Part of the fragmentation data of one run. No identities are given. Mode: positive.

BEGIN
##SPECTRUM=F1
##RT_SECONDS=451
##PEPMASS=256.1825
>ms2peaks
197.1284 : 1000
195.1129 : 444
169.1333 : 244
196.1238 : 188
98.0581 : 167
198.1334 : 165
152.1060 : 129
127.0834 : 107
167.1152 : 103
239.1525 : 86
167.1298 : 82
125.0675 : 81
124.1121 : 78
168.1420 : 65
156.9776 : 54
95.0880 : 53
192.1078 : 53
126.0722 : 49
179.1220 : 49
209.0872 : 48
241.0167 : 48
128.0800 : 45
END

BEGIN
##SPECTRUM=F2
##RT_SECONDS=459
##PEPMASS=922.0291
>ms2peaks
152.0577 : 1000
851.7048 : 766
253.0064 : 550
697.9159 : 538
286.0791 : 522
543.1746 : 505
611.7837 : 494
163.0572 : 483
392.8073 : 478
573.2902 : 466
577.8631 : 455
725.0743 : 455
497.9309 : 450
729.0547 : 450
656.7373 : 444
534.0602 : 439
438.1519 : 405
285.0325 : 400
480.2854 : 400
503.5444 : 394
565.2404 : 394
582.8961 : 394
END

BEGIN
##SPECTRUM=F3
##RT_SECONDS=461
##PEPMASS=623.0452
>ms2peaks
540.0068 : 1000
477.9903 : 389
558.0157 : 338
393.9712 : 240
475.9925 : 224
455.9865 : 187
413.9755 : 165
415.9726 : 135
331.9526 : 118
541.0063 : 108
351.9616 : 97
289.9431 : 84
395.9630 : 65
329.9568 : 63
457.9827 : 63
269.9370 : 56
333.9490 : 53
287.9463 : 49
290.9275 : 48
291.9382 : 48
559.0187 : 46
353.9554 : 45
END

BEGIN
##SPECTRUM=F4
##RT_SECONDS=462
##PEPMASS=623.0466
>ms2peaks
540.0068 : 1000
477.9892 : 339
558.0171 : 293
393.9693 : 213
475.9939 : 198
455.9872 : 159
415.9703 : 145
413.9777 : 137
541.0102 : 112
331.9547 : 106
351.9609 : 68
457.9855 : 65
289.9448 : 59
395.9648 : 54
290.9263 : 53
478.9870 : 43
291.9389 : 42
353.9554 : 40
311.9486 : 39
269.9385 : 38
371.9697 : 38
END

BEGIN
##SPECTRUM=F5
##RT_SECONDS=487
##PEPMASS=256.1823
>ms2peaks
197.1284 : 1000
169.1336 : 646
98.0618 : 229
152.1060 : 204
198.1315 : 105
124.1118 : 86
170.1346 : 83
127.0864 : 55
151.1163 : 50
195.1116 : 49
239.1508 : 38
155.0809 : 36
99.0920 : 33
214.1575 : 31
110.0685 : 30
125.1187 : 30
200.9757 : 26
240.1519 : 26
186.9325 : 25
168.1482 : 25
126.8323 : 21
96.0460 : 20
END

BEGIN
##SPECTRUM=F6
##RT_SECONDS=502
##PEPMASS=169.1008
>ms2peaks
169.0978 : 1000
141.1013 : 551
96.0824 : 535
98.0584 : 280
152.0678 : 152
154.0732 : 152
124.0740 : 136
151.0228 : 129
123.0906 : 127
113.1122 : 117
167.0805 : 82
110.0463 : 78
97.0850 : 74
152.0284 : 74
153.0692 : 74
99.0627 : 71
150.0787 : 69
126.0746 : 55
139.0536 : 50
END

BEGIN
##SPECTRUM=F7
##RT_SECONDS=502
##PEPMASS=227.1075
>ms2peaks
181.0975 : 1000
125.0701 : 383
153.1018 : 336
209.0890 : 238
182.1021 : 167
169.0990 : 145
116.0748 : 127
138.0752 : 95
183.1099 : 90
128.0685 : 85
154.1086 : 80
210.1042 : 77
110.0604 : 70
137.1071 : 68
126.0769 : 63
164.1080 : 59
110.0445 : 58
151.0541 : 58
166.9460 : 58
105.0451 : 53
156.0775 : 51
155.0691 : 51
END

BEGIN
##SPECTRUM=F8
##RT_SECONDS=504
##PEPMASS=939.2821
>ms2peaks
448.1215 : 1000
936.4747 : 881
286.0689 : 591
937.4778 : 519
768.2098 : 202
449.1274 : 158
511.2460 : 156
250.0462 : 148
268.0579 : 136
314.2071 : 132
299.0529 : 131
184.0367 : 129
317.0589 : 122
849.2287 : 104
930.2483 : 102
610.1730 : 100
769.2028 : 94
895.2322 : 93
768.7095 : 86
930.7587 : 82
443.0974 : 77
512.2517 : 73
END

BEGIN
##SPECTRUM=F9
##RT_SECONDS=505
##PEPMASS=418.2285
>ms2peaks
155.0807 : 1000
169.1320 : 393
127.0854 : 360
120.0823 : 305
183.1466 : 305
189.0876 : 299
288.1704 : 298
201.1229 : 294
228.0956 : 277
325.1520 : 256
170.1414 : 254
129.0984 : 245
199.1022 : 226
200.1077 : 223
269.1300 : 217
223.1372 : 213
171.1142 : 212
211.1491 : 211
171.0773 : 205
227.0929 : 203
130.0857 : 203
215.1403 : 199
END

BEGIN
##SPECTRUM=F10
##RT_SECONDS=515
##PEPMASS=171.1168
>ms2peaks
169.0754 : 1000
168.0684 : 118
128.0564 : 100
115.0554 : 54
142.0649 : 53
98.0926 : 42
113.0294 : 40
99.0999 : 29
126.0457 : 29
102.0799 : 28
135.0537 : 28
96.0806 : 26
155.1177 : 26
111.0321 : 25
140.0518 : 24
143.0680 : 24
133.9306 : 21
169.1100 : 21
106.0607 : 20
END

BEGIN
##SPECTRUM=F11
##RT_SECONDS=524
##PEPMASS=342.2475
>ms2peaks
183.1484 : 1000
171.1132 : 138
229.1536 : 113
153.1407 : 99
181.1308 : 87
245.1857 : 80
211.1428 : 76
184.1520 : 66
132.1035 : 61
209.1273 : 47
185.0894 : 43
243.1672 : 40
210.1278 : 37
154.1423 : 36
325.1878 : 35
155.0787 : 35
254.1419 : 33
113.0706 : 30
126.0861 : 30
172.1136 : 28
180.0840 : 28
197.0873 : 26
END

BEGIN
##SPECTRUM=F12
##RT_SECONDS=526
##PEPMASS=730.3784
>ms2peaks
244.1636 : 1000
340.1319 : 266
326.2060 : 264
217.1318 : 253
211.1446 : 222
229.1544 : 217
488.2836 : 209
226.1534 : 199
439.2903 : 186
286.1740 : 166
344.1811 : 144
183.1463 : 135
244.1290 : 128
147.1137 : 112
327.2086 : 108
212.1003 : 98
245.1706 : 93
341.1592 : 73
213.1106 : 73
129.1000 : 73
459.2632 : 73
588.2913 : 73
END

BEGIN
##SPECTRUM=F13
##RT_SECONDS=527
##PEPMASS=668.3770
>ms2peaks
229.1548 : 1000
212.1026 : 561
440.2505 : 372
201.1252 : 112
230.1574 : 104
343.1979 : 86
326.1713 : 84
184.1077 : 78
441.2533 : 73
622.0327 : 71
195.0750 : 63
167.0802 : 60
309.1462 : 54
213.1033 : 44
423.2216 : 40
211.1454 : 37
377.2194 : 31
326.2080 : 28
292.1296 : 27
264.1325 : 27
267.1336 : 27
344.1989 : 23
END

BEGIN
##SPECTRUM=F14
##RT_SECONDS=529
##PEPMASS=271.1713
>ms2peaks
112.0741 : 1000
174.1134 : 274
225.1641 : 130
128.1062 : 122
166.1527 : 100
118.0518 : 88
113.0789 : 83
211.1414 : 78
198.1322 : 69
253.1763 : 64
197.1617 : 62
125.1152 : 61
169.0702 : 60
112.1009 : 59
226.1582 : 58
197.1225 : 57
115.0466 : 55
269.1300 : 55
178.0779 : 52
249.0986 : 51
120.0772 : 48
149.0721 : 47
END

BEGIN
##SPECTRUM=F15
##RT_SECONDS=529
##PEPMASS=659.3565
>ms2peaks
344.1799 : 1000
227.1013 : 523
169.0949 : 361
120.0803 : 353
229.1531 : 343
229.1181 : 302
345.1792 : 257
211.1437 : 233
214.0849 : 182
121.0822 : 180
201.1193 : 177
199.1054 : 165
657.3416 : 163
338.1804 : 152
428.2539 : 151
245.1257 : 148
187.0729 : 143
411.1581 : 139
183.1483 : 137
247.1283 : 135
298.1553 : 135
217.1289 : 130
END

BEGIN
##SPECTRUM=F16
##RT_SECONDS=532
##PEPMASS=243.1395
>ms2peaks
197.1279 : 1000
151.1234 : 512
138.0539 : 352
129.0666 : 154
198.1322 : 149
141.0656 : 133
152.0722 : 120
98.0607 : 111
152.1231 : 89
144.0656 : 51
134.0931 : 46
181.0988 : 45
116.0715 : 43
180.0654 : 40
96.0486 : 40
170.1163 : 38
130.0844 : 35
197.1976 : 34
169.1343 : 34
227.1393 : 32
140.0551 : 27
124.0957 : 25
END

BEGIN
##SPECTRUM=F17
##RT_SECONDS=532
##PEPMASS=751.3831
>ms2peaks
489.2344 : 1000
263.1401 : 738
326.1713 : 617
261.1227 : 478
490.2302 : 333
233.1277 : 283
169.1299 : 273
360.1893 : 204
492.1942 : 198
262.0938 : 171
461.2342 : 167
209.0910 : 166
197.1254 : 158
229.1526 : 155
264.1426 : 150
342.1840 : 140
166.0849 : 136
427.2577 : 129
215.1360 : 121
244.0845 : 120
262.1278 : 106
244.1286 : 106
END

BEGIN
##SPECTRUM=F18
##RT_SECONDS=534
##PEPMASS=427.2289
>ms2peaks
215.1385 : 1000
197.1285 : 259
181.0952 : 203
169.1335 : 191
229.0996 : 178
140.0708 : 175
185.0912 : 153
198.1279 : 141
228.1454 : 141
216.1414 : 130
225.1230 : 127
227.1405 : 127
264.1336 : 87
195.0744 : 72
230.1045 : 58
170.1362 : 55
167.0818 : 50
213.0799 : 50
266.1129 : 50
182.0961 : 48
187.1019 : 46
231.1074 : 45
END

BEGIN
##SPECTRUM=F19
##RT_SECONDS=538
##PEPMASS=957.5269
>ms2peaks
314.1718 : 1000
434.2047 : 254
644.3404 : 192
315.1757 : 153
226.1196 : 146
436.2568 : 108
531.2566 : 108
616.3489 : 95
217.1191 : 80
524.3086 : 80
645.3452 : 68
406.2092 : 64
323.1732 : 58
408.2608 : 47
435.2092 : 47
532.2639 : 30
617.3483 : 27
183.1479 : 24
115.0859 : 22
437.2576 : 21
209.0928 : 20
END

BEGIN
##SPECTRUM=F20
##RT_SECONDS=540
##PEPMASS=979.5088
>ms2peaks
314.1722 : 1000
204.0902 : 441
244.1275 : 438
435.2201 : 348
645.3529 : 341
434.2090 : 324
315.1762 : 298
525.2615 : 291
878.4413 : 266
406.2194 : 240
477.1958 : 230
526.1862 : 227
226.1230 : 226
326.2088 : 226
958.4983 : 225
546.2897 : 219
129.1000 : 217
478.1881 : 201
316.1782 : 199
917.4929 : 193
229.1469 : 186
646.3589 : 183
END

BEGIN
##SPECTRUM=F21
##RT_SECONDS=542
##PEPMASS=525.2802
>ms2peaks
244.1291 : 1000
147.0753 : 293
227.1016 : 147
226.1169 : 99
261.1223 : 94
245.1326 : 83
181.0988 : 36
209.0928 : 35
228.1121 : 35
130.0503 : 34
267.1255 : 34
183.1171 : 32
187.1070 : 32
269.1244 : 31
323.1359 : 31
263.1313 : 30
246.1270 : 30
120.0803 : 29
296.1619 : 28
314.1808 : 28
301.1483 : 28
198.1259 : 27
END

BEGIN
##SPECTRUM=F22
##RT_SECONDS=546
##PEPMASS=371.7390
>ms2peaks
284.1424 : 1000
183.1494 : 802
211.1434 : 757
155.0828 : 688
118.0857 : 422
217.1389 : 399
302.1466 : 399
195.1494 : 342
127.0855 : 339
245.1325 : 336
268.1644 : 318
211.1105 : 270
212.1466 : 234
370.2144 : 202
274.1584 : 191
197.1275 : 190
197.0927 : 184
252.1274 : 171
256.1002 : 135
223.1451 : 124
213.1275 : 119
224.0634 : 118
END

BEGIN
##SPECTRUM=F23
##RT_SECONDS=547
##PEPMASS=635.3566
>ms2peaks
314.1709 : 1000
217.1178 : 561
315.1742 : 188
296.1598 : 111
183.1490 : 99
218.1177 : 88
294.1829 : 56
391.2386 : 56
126.0544 : 53
427.2577 : 52
211.1446 : 41
419.2367 : 36
617.3259 : 35
268.1621 : 33
167.1212 : 31
181.0952 : 30
322.1817 : 26
420.2337 : 25
98.0596 : 23
344.1530 : 23
210.0930 : 23
120.0777 : 23
END

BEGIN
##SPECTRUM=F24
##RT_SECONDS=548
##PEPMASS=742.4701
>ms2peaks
211.1427 : 1000
441.3095 : 813
183.1486 : 594
302.1490 : 408
155.0795 : 348
484.2917 : 335
625.3724 : 299
512.2831 : 241
324.2296 : 239
284.1389 : 229
245.1256 : 218
399.2020 : 177
597.3860 : 147
231.1715 : 143
598.3764 : 141
513.2999 : 137
442.3050 : 135
371.2179 : 123
387.2380 : 115
626.3678 : 112
127.0852 : 107
358.2076 : 100
END

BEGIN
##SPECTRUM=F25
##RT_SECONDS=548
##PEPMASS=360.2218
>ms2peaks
201.1226 : 1000
244.1270 : 208
155.1157 : 144
183.1127 : 120
147.0794 : 116
130.0491 : 96
197.1263 : 93
128.0831 : 88
156.1171 : 85
296.1360 : 80
202.1283 : 76
132.1042 : 74
141.1029 : 73
133.0632 : 69
274.1196 : 68
185.1273 : 66
107.0873 : 65
182.1373 : 63
166.0906 : 62
170.0772 : 61
358.1445 : 60
138.0883 : 58
END

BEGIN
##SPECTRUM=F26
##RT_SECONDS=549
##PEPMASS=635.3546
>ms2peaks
314.1710 : 1000
217.1181 : 535
315.1748 : 191
296.1577 : 81
419.2313 : 77
211.1470 : 73
195.1153 : 63
209.0931 : 63
391.2260 : 50
294.1838 : 43
120.0807 : 42
218.1243 : 40
268.1650 : 40
167.1201 : 39
392.2356 : 34
183.1477 : 34
427.2490 : 32
181.0986 : 31
199.1049 : 30
297.1554 : 28
344.1485 : 28
227.0635 : 25
END

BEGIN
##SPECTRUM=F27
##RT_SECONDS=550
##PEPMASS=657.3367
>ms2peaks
556.2742 : 1000
595.3159 : 664
557.2858 : 384
229.1516 : 323
596.3278 : 307
155.0812 : 293
639.3039 : 237
613.2834 : 208
244.1314 : 183
459.2217 : 160
597.3285 : 157
156.0794 : 156
341.1872 : 151
629.0151 : 142
235.1074 : 132
189.0909 : 130
102.0547 : 119
433.2026 : 116
618.3306 : 116
455.2207 : 105
641.2750 : 105
614.2867 : 99
END

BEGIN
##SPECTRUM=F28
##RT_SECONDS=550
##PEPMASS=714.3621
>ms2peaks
244.1299 : 1000
326.1735 : 245
471.2201 : 214
227.1008 : 202
372.1526 : 173
169.1319 : 140
197.1258 : 126
308.1596 : 125
474.2148 : 124
147.0757 : 113
443.2250 : 102
248.1219 : 98
504.2334 : 95
233.1268 : 95
261.1275 : 80
505.2541 : 79
143.0815 : 79
712.3185 : 73
211.1441 : 73
444.2418 : 66
346.0634 : 64
328.1466 : 62
END

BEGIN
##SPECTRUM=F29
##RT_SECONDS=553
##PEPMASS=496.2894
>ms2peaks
266.1137 : 1000
183.1487 : 993
351.2033 : 910
183.0757 : 196
352.2065 : 180
267.1175 : 140
238.1168 : 131
184.1517 : 109
169.0624 : 96
379.1985 : 92
211.1463 : 66
328.2256 : 55
141.0628 : 44
115.0855 : 40
239.1243 : 34
155.0832 : 34
231.1726 : 31
240.1769 : 29
283.1425 : 28
268.1187 : 27
127.0835 : 26
114.0922 : 24
END

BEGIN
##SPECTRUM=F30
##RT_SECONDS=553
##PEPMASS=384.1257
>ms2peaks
252.0727 : 1000
162.0781 : 181
192.0515 : 156
234.0618 : 148
188.0568 : 122
253.0772 : 121
206.0674 : 108
136.0623 : 89
193.0529 : 33
163.0786 : 22
END

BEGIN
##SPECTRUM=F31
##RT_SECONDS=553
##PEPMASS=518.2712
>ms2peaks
419.1900 : 1000
306.1056 : 329
420.1955 : 251
307.1077 : 149
373.1869 : 121
245.1293 : 99
144.0621 : 81
130.0645 : 81
288.0973 : 78
318.1336 : 76
209.0531 : 56
374.1816 : 53
211.1479 : 51
205.0536 : 50
146.0579 : 50
227.0991 : 48
104.0516 : 46
306.1610 : 46
156.1008 : 46
211.1215 : 45
227.0620 : 43
277.1211 : 43
END

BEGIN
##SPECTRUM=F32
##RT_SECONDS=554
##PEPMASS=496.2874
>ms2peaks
266.1146 : 1000
183.1488 : 815
351.2032 : 742
229.1569 : 362
183.0787 : 354
352.2109 : 238
169.0643 : 235
184.1531 : 226
130.0670 : 179
238.1170 : 149
379.1943 : 146
267.1189 : 142
136.0714 : 136
211.1426 : 126
181.0928 : 120
323.1290 : 113
131.0694 : 113
253.1192 : 96
240.1388 : 84
478.2650 : 79
120.0764 : 78
97.0668 : 72
END

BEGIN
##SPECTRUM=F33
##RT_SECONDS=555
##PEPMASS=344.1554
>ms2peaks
197.0927 : 1000
127.0868 : 868
155.0798 : 483
179.0456 : 291
99.0906 : 258
227.0681 : 237
164.9943 : 224
152.1085 : 144
136.0386 : 113
249.0561 : 111
217.0497 : 101
128.0839 : 100
130.0471 : 99
103.0316 : 95
326.1404 : 89
148.0603 : 86
321.0556 : 82
342.1447 : 82
164.0757 : 80
228.0672 : 76
113.0348 : 75
297.1639 : 75
END

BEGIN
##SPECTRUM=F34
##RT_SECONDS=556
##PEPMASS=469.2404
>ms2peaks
181.0964 : 1000
197.1286 : 742
209.0921 : 501
243.1327 : 408
132.1019 : 216
338.1325 : 151
129.0654 : 128
102.0555 : 116
198.1300 : 116
182.1031 : 102
191.0804 : 65
225.1236 : 59
244.1385 : 55
207.0999 : 40
211.1462 : 37
351.3123 : 36
138.0591 : 35
120.0843 : 32
215.1405 : 32
310.1333 : 31
210.0952 : 31
339.1350 : 30
END

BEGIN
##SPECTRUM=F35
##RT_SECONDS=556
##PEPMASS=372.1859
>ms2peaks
167.0812 : 1000
162.0541 : 804
195.0759 : 544
132.1007 : 396
197.1285 : 363
129.0669 : 294
213.0872 : 266
243.1375 : 242
211.1402 : 179
163.0575 : 146
241.0763 : 142
196.0793 : 141
102.0538 : 129
122.9970 : 116
168.0629 : 92
261.1389 : 87
223.0705 : 78
122.0519 : 77
264.0639 : 75
256.0351 : 73
212.1468 : 73
256.1527 : 72
END

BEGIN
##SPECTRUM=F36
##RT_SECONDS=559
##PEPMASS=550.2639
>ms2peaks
136.0768 : 1000
223.1102 : 539
271.1140 : 434
312.1583 : 235
205.0952 : 183
224.1143 : 180
197.1278 : 176
279.0907 : 151
183.1142 : 129
119.0487 : 116
225.1319 : 116
239.1059 : 116
278.1866 : 115
176.0716 : 108
160.0745 : 99
251.1085 : 97
447.2155 : 97
429.2176 : 95
198.1345 : 94
137.0820 : 92
313.1538 : 89
177.1029 : 87
END

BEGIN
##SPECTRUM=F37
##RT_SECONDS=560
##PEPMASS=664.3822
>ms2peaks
244.1287 : 1000
147.0755 : 257
622.0366 : 185
245.1323 : 169
169.1317 : 161
227.0673 : 131
229.1543 : 93
322.1745 : 87
326.2124 : 83
393.2426 : 81
383.1317 : 72
246.1300 : 59
279.0912 : 58
301.1473 : 52
324.1248 : 52
183.1473 : 51
211.1003 : 50
489.2659 : 49
385.1373 : 47
574.2160 : 47
662.3242 : 47
226.1269 : 41
END

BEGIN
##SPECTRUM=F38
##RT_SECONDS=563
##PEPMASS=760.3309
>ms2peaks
213.0872 : 1000
203.1023 : 939
487.1837 : 386
284.1236 : 380
244.1288 : 179
285.1270 : 147
558.2198 : 139
486.2154 : 133
169.1333 : 124
214.0898 : 110
274.1365 : 108
468.2116 : 84
247.1100 : 83
488.1833 : 79
185.0914 : 77
204.1015 : 73
256.1293 : 49
335.1681 : 45
530.2249 : 42
343.2000 : 42
272.1601 : 41
341.1794 : 41
END

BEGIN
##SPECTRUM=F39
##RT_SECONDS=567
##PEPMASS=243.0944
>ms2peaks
216.0760 : 1000
172.0873 : 803
198.0648 : 725
170.0695 : 174
198.1034 : 159
217.0820 : 157
200.0818 : 151
173.0896 : 130
145.0748 : 109
130.0622 : 98
199.0670 : 88
199.1011 : 84
157.0614 : 83
197.1297 : 77
171.0854 : 70
169.1366 : 57
190.0967 : 42
116.0468 : 35
118.0676 : 35
141.0998 : 30
143.0551 : 27
112.0297 : 24
END

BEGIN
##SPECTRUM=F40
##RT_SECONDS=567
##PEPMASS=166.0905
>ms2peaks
151.0223 : 1000
120.0800 : 461
149.0457 : 197
133.0111 : 183
103.0504 : 159
152.0210 : 150
97.0722 : 89
152.0407 : 82
153.0007 : 80
103.0908 : 78
107.0832 : 77
125.0701 : 72
157.0012 : 68
116.0483 : 64
END

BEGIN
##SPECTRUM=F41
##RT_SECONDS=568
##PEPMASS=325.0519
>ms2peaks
179.0453 : 1000
227.0654 : 612
136.0386 : 460
180.0487 : 167
164.9919 : 165
209.0540 : 94
108.0427 : 90
148.0377 : 81
113.0317 : 81
228.0671 : 71
107.0484 : 58
136.9969 : 57
197.0901 : 55
234.1463 : 54
97.0278 : 44
181.0461 : 40
127.0791 : 39
152.0612 : 35
167.0390 : 33
210.0620 : 33
267.0023 : 33
198.0998 : 31
END

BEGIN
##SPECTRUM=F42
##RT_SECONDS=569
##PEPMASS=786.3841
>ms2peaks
229.1542 : 1000
213.0877 : 557
284.1237 : 340
487.1845 : 268
558.2183 : 134
230.1570 : 121
512.2734 : 106
488.1879 : 68
300.1950 : 68
214.0922 : 59
285.1281 : 56
559.2184 : 55
238.1170 : 44
247.1091 : 42
183.1474 : 38
185.0930 : 38
372.1523 : 33
256.1289 : 29
530.2252 : 28
230.1162 : 27
489.1792 : 26
275.1092 : 25
END

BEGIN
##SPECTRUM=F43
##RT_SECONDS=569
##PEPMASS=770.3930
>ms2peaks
344.1810 : 1000
227.1007 : 417
588.3032 : 189
280.1299 : 168
199.1053 : 164
345.1826 : 135
217.1307 : 125
427.2045 : 96
247.1294 : 94
326.1731 : 80
245.1227 : 74
471.2283 : 67
491.2419 : 66
197.0950 : 63
281.1357 : 62
399.2103 : 61
428.1985 : 40
346.1907 : 39
249.0519 : 37
653.2882 : 36
211.1462 : 35
397.1568 : 32
END

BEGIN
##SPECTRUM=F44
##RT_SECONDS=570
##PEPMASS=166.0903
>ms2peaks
151.0251 : 1000
133.0136 : 887
149.0428 : 255
150.0953 : 220
125.0689 : 209
139.1238 : 209
149.1049 : 181
147.0876 : 166
149.0155 : 166
120.0816 : 148
111.0538 : 144
END

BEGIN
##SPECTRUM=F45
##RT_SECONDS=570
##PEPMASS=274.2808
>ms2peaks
256.2641 : 1000
230.2490 : 298
106.0853 : 255
257.2719 : 92
102.0908 : 80
212.2355 : 75
95.0528 : 55
119.0376 : 52
234.0892 : 49
210.1736 : 43
159.1162 : 42
135.1143 : 40
99.0572 : 40
107.0879 : 40
213.2470 : 38
95.0821 : 37
173.0608 : 36
162.0385 : 36
217.1729 : 35
132.0983 : 35
144.0447 : 34
228.1220 : 33
END

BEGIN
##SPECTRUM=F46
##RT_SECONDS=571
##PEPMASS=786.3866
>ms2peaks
229.1563 : 1000
213.0870 : 821
487.1779 : 440
230.1606 : 393
284.1244 : 336
448.1190 : 211
285.1268 : 192
572.3151 : 189
558.2208 : 166
238.1255 : 132
559.2241 : 127
286.0710 : 122
488.1916 : 118
145.0491 : 117
512.2745 : 114
256.1313 : 96
300.1933 : 94
245.1117 : 88
290.1454 : 87
247.1073 : 86
768.3538 : 68
317.0539 : 66
END

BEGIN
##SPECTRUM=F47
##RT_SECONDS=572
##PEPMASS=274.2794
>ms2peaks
256.2659 : 1000
106.0847 : 729
136.0512 : 378
154.9415 : 209
148.1124 : 188
230.2463 : 188
109.1050 : 165
203.0396 : 147
106.0162 : 132
158.0701 : 132
135.1168 : 131
126.0548 : 130
104.0555 : 127
183.0974 : 126
227.1221 : 126
190.9583 : 122
179.0269 : 119
118.0371 : 118
258.1877 : 118
142.0139 : 115
178.1127 : 112
107.0900 : 107
END

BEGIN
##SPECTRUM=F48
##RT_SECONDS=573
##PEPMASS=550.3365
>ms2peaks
326.2065 : 1000
229.1539 : 916
322.1773 : 742
183.1508 : 413
211.1412 : 268
197.1295 : 204
239.1398 : 191
116.0725 : 164
227.0661 : 122
295.1648 : 110
225.1292 : 107
279.1321 : 106
324.1885 : 99
421.2105 : 94
230.1585 : 93
407.2645 : 88
136.0814 : 84
247.1126 : 83
228.0739 : 77
243.1152 : 77
327.2047 : 74
167.1726 : 68
END

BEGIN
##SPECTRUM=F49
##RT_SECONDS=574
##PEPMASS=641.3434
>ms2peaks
183.1478 : 1000
286.1754 : 512
120.0798 : 259
330.2166 : 222
211.1432 : 208
538.3013 : 178
245.1287 : 130
453.2094 : 127
425.2194 : 113
181.0993 : 94
217.1361 : 90
287.1786 : 85
229.1545 : 84
209.0920 : 81
328.1634 : 81
433.2426 : 79
356.1622 : 74
566.2990 : 74
539.3007 : 62
358.2123 : 61
426.2205 : 52
184.1479 : 51
END

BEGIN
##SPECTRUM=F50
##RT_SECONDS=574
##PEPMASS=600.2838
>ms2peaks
338.1342 : 1000
209.0902 : 773
181.0957 : 696
102.0559 : 611
197.1262 : 606
423.2230 : 479
215.1405 : 430
245.1259 : 321
217.1344 : 312
310.1408 : 291
263.1404 : 276
340.1346 : 261
198.1292 : 198
451.2093 : 180
288.2517 : 174
150.0584 : 168
120.0760 : 159
228.2295 : 149
184.1120 : 144
327.1310 : 125
216.1429 : 123
311.1439 : 122
END

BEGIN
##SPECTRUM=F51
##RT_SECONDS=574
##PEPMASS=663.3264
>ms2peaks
622.0301 : 1000
560.2836 : 975
288.2497 : 808
228.2316 : 575
561.2830 : 491
606.3033 : 450
493.3190 : 296
607.2957 : 260
398.1566 : 254
493.1845 : 244
265.1830 : 240
398.2263 : 237
227.0667 : 206
231.0612 : 206
378.1513 : 204
308.1565 : 194
392.2027 : 188
588.2944 : 183
426.2016 : 176
326.1354 : 175
468.0817 : 175
160.0750 : 166
END

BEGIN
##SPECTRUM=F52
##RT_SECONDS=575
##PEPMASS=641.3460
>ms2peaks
183.1506 : 1000
286.1757 : 491
120.0819 : 365
211.1414 : 228
330.2181 : 209
181.0952 : 203
538.2936 : 175
328.1687 : 159
288.2541 : 133
453.2276 : 131
287.1833 : 114
341.1791 : 108
367.1757 : 108
217.1351 : 105
184.1528 : 100
189.1223 : 100
226.1106 : 95
263.1335 : 94
209.0935 : 89
639.3036 : 89
425.2182 : 88
638.3329 : 86
END

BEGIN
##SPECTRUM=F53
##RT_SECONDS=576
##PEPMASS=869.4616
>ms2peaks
344.1806 : 1000
217.1326 : 351
227.0995 : 297
345.1823 : 194
588.3007 : 178
379.1957 : 174
498.2707 : 158
589.3018 : 143
199.1094 : 127
526.2598 : 125
527.2710 : 91
346.1926 : 81
326.1747 : 78
471.2240 : 73
299.0490 : 69
245.1256 : 68
593.2837 : 61
491.2483 : 60
514.2087 : 58
360.1927 : 57
606.2795 : 56
351.2062 : 54
END

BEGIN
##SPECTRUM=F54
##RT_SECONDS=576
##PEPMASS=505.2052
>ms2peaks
231.0970 : 1000
247.1095 : 283
444.3484 : 227
136.0741 : 148
120.0780 : 128
173.0660 : 110
209.1214 : 105
129.0646 : 104
111.0785 : 98
135.0825 : 93
445.3565 : 93
232.0987 : 87
223.0722 : 84
375.0350 : 84
222.0656 : 83
265.1821 : 83
245.1143 : 78
139.0862 : 75
229.0823 : 70
272.1244 : 69
328.1606 : 68
338.1358 : 66
END

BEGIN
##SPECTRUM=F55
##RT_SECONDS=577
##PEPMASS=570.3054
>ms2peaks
360.1924 : 1000
263.1381 : 984
264.1431 : 216
361.1949 : 154
183.1125 : 61
308.1601 : 54
195.1124 : 47
225.1239 : 42
211.1028 : 32
362.1942 : 31
213.1208 : 30
167.1178 : 26
166.0868 : 21
END

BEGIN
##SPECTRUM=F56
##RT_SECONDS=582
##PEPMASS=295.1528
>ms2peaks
120.0806 : 1000
222.1278 : 283
130.0640 : 208
113.0338 : 121
103.0550 : 102
249.1568 : 100
196.0900 : 60
148.0743 : 54
131.0703 : 51
95.1137 : 48
267.1552 : 48
201.0987 : 41
139.0522 : 40
122.0934 : 40
205.0916 : 40
166.0781 : 38
232.1068 : 38
239.1416 : 38
168.0680 : 38
224.1424 : 37
138.0929 : 37
135.0918 : 36
END

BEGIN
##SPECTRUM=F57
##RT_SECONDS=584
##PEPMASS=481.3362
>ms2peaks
252.1588 : 1000
229.1551 : 411
253.1613 : 159
197.1380 : 109
255.1290 : 100
308.1462 : 94
266.1111 : 93
254.1580 : 91
98.9696 : 89
216.1067 : 82
140.0706 : 78
262.1981 : 73
370.1701 : 73
193.0528 : 70
153.0661 : 67
225.1148 : 67
364.1627 : 67
403.2291 : 66
218.0777 : 64
347.3090 : 64
152.1104 : 64
252.2136 : 63
END

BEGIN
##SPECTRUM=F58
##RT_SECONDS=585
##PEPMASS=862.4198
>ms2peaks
263.1388 : 1000
326.1718 : 642
372.1550 : 486
600.2658 : 303
169.1324 : 277
471.2251 : 264
443.2227 : 210
588.3025 : 136
264.1396 : 135
373.1621 : 97
197.1255 : 95
166.0845 : 89
327.1786 : 76
472.2267 : 68
392.1797 : 55
298.1636 : 54
374.1755 : 52
328.1794 : 47
601.2770 : 45
423.2333 : 45
589.3246 : 45
572.2827 : 40
END

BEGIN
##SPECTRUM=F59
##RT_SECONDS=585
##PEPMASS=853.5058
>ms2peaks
183.1476 : 1000
413.1800 : 805
623.3150 : 538
385.1847 : 514
324.2294 : 442
510.2328 : 404
266.1138 : 379
211.1445 : 323
441.3051 : 303
595.3215 : 297
184.1532 : 248
596.3312 : 187
511.2392 : 144
414.1794 : 130
386.1962 : 129
231.1704 : 125
512.2233 : 104
624.3145 : 101
217.1301 : 97
565.2705 : 97
296.2301 : 96
482.2412 : 94
END

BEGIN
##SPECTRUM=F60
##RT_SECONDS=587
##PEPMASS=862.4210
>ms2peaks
263.1394 : 1000
326.1723 : 514
372.1546 : 305
471.2238 : 298
169.1332 : 261
443.2296 : 236
197.1295 : 176
600.2684 : 163
264.1445 : 143
588.3053 : 114
327.1741 : 111
166.0842 : 101
444.2303 : 92
601.2706 : 79
373.1557 : 68
209.0885 : 62
374.1752 : 62
472.2298 : 55
298.1751 : 50
392.1842 : 50
344.1540 : 39
589.3102 : 39
END

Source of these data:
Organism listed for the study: Colostethus panamansis
Instrument: maXis
Medium: R2A broth
Extract: ethyl acetate
Setting: ventral skin
Title: 3D molecular cartography of the Panamanian rocket frog Colostethus panamansis (Dendrobatidae)
Keywords: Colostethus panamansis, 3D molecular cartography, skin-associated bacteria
